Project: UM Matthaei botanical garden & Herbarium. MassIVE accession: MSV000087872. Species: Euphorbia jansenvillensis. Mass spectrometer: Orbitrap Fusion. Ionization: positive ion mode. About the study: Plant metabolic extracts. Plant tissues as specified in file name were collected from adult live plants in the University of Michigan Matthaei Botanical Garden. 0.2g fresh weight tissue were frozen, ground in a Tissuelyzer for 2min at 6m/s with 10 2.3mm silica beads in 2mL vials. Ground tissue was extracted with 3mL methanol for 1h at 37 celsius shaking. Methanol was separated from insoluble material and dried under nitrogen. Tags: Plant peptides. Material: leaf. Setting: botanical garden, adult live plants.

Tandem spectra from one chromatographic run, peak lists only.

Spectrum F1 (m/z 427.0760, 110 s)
W 0-8%:
158.997,182.996,205.003,207.016,231.017,273.028,309.051,321.086,351.059,381.072,399.079
M 8-33%:
170.997,189.006,201.007,219.018,237.029,243.017,265.023,291.039,427.076
S 33-100%:
261.028,279.038,321.049

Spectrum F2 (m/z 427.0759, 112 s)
W 0-8%:
161.012,170.996,177.007,237.027,247.013,250.138,342.773,351.061,357.837,399.082
M 8-33%:
189.007,201.007,219.017,243.018,265.023,273.029,291.039,427.076
S 33-100%:
261.028,279.038,321.049

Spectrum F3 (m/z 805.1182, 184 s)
W 0-8%:
153.018,229.759,260.027,282.991,283.021,381.719,535.401
M 8-33%:
280.042,304.017,305.019,306.020
S 33-100%:
277.034,278.037,279.039,303.014

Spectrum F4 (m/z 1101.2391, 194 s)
W 0-8%:
163.039,286.883,375.040,424.193,507.078,549.088,729.017
M 8-33%:
393.048,411.058,555.083,573.090,729.133
S 33-100%:
429.070,747.144

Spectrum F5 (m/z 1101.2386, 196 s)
W 0-8%:
375.039,447.081,523.076,549.090,567.100
M 8-33%:
163.039,393.050,411.060,555.083,573.090,729.132
S 33-100%:
429.070,747.143

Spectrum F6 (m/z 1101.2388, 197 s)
W 0-8%:
137.122,163.038,204.927,288.276,383.652,412.077,467.375,716.988,919.187
M 8-33%:
393.051,411.061,429.069,555.083,573.095,729.128
S 33-100%:
747.144

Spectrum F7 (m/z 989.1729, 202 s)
W 0-8%:
100.096,330.844,512.227,643.371,745.906,935.293
M 8-33%:
146.060
S 33-100%:
188.071,205.097

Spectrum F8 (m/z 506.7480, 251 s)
W 0-8%:
146.060,169.097,314.150,506.749
M 8-33%:
70.066,141.102,153.018,471.231
S 33-100%:
163.039

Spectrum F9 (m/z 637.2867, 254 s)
W 0-8%:
131.830,147.105,197.956,199.969,222.282,325.121,340.141,446.169,448.189,458.804,498.972,559.739
M 8-33%:
447.178,481.221,498.222,587.249
S 33-100%:
341.149,480.213

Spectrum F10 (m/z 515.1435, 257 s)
W 0-8%:
237.027,263.058,323.118,399.875,491.438
S 33-100%:
323.080,341.090,469.137

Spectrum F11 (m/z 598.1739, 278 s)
W 0-8%:
86.032,129.054,147.044,189.092,201.128,239.141,249.163,252.035,313.145,337.184,374.157,467.527,519.267,531.511,548.781
M 8-33%:
85.029,163.075,267.173,277.159,373.201
S 33-100%:
287.055,288.058,289.060,290.063,295.169,313.180,355.190

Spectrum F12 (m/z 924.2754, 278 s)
W 0-8%:
85.029,145.050,159.081,216.172,231.065,259.033,283.060,301.070,325.070,337.070,343.082,411.132
M 8-33%:
97.029,149.023,167.034,215.070,243.066,279.088,285.040
S 33-100%:
147.044,259.060,261.076,303.049

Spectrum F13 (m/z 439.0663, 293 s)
M 8-33%:
153.018,439.065
S 33-100%:
287.055

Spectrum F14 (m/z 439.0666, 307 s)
M 8-33%:
153.018,439.065
S 33-100%:
287.055

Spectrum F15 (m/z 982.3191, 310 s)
W 0-8%:
103.886,137.023,181.917,187.073,295.084,467.062,676.623,701.035
M 8-33%:
97.029,149.023,167.034,231.064,285.039,427.121,746.062
S 33-100%:
163.039,259.060,277.070,303.050

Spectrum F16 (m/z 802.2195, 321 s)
W 0-8%:
183.853,213.943,244.047,303.254,406.695,584.671,651.531
M 8-33%:
159.080,187.075,197.059,243.065,277.035,279.087,345.063
S 33-100%:
97.029,147.044,167.034,215.070,261.076

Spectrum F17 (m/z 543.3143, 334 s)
W 0-8%:
68.881,175.997,201.892,327.731,336.675
M 8-33%:
336.712
S 33-100%:
381.261,543.314

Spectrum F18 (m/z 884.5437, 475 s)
W 0-8%:
473.198,474.203,500.221,506.230,517.224,530.229,534.224,546.221,548.237,562.258,573.213,574.219,590.251,592.268,593.275,594.279,852.517,856.543,866.518
M 8-33%:
533.218,545.219,547.234,605.240,606.246,607.253,608.258
S 33-100%:
884.543

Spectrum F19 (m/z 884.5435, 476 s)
W 0-8%:
473.197,474.206,506.232,517.224,530.227,534.223,546.225,548.237,562.257,573.214,574.219,590.250,592.266,593.276,594.285,852.514,856.539,866.520
M 8-33%:
533.216,545.218,547.233,606.247,607.254,608.259
S 33-100%:
605.239,884.543

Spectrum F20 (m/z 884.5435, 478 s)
W 0-8%:
473.198,474.203,500.222,506.232,517.223,530.230,534.224,546.226,548.238,562.257,573.214,574.222,579.257,593.278,594.279,852.518,856.545,866.524
M 8-33%:
533.216,545.218,547.234,605.240,606.246,607.255,608.259
S 33-100%:
884.544

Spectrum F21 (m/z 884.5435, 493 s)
W 0-8%:
473.195,474.204,506.230,517.225,530.230,534.223,546.225,548.237,562.259,573.210,574.221,592.269,593.274,594.278,852.517,856.547,866.528
M 8-33%:
533.217,545.218,547.234,605.239,606.246,607.254,608.259
S 33-100%:
884.544

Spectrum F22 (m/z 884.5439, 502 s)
W 0-8%:
184.073,473.199,474.204,506.235,517.224,530.231,534.224,546.224,548.235,562.256,573.211,574.218,590.251,592.267,593.274,594.278,606.346,852.519,856.547,866.526
M 8-33%:
533.216,545.218,547.234,605.239,606.246,607.253,608.258
S 33-100%:
884.544

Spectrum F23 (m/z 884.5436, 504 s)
W 0-8%:
473.199,474.206,506.232,517.223,530.233,534.222,545.135,546.224,547.309,562.256,574.218,579.260,593.274,594.280,608.170,756.556,852.521,856.547,866.524
M 8-33%:
533.215,545.218,547.232,548.236,605.239,606.247,607.254,608.259
S 33-100%:
884.543
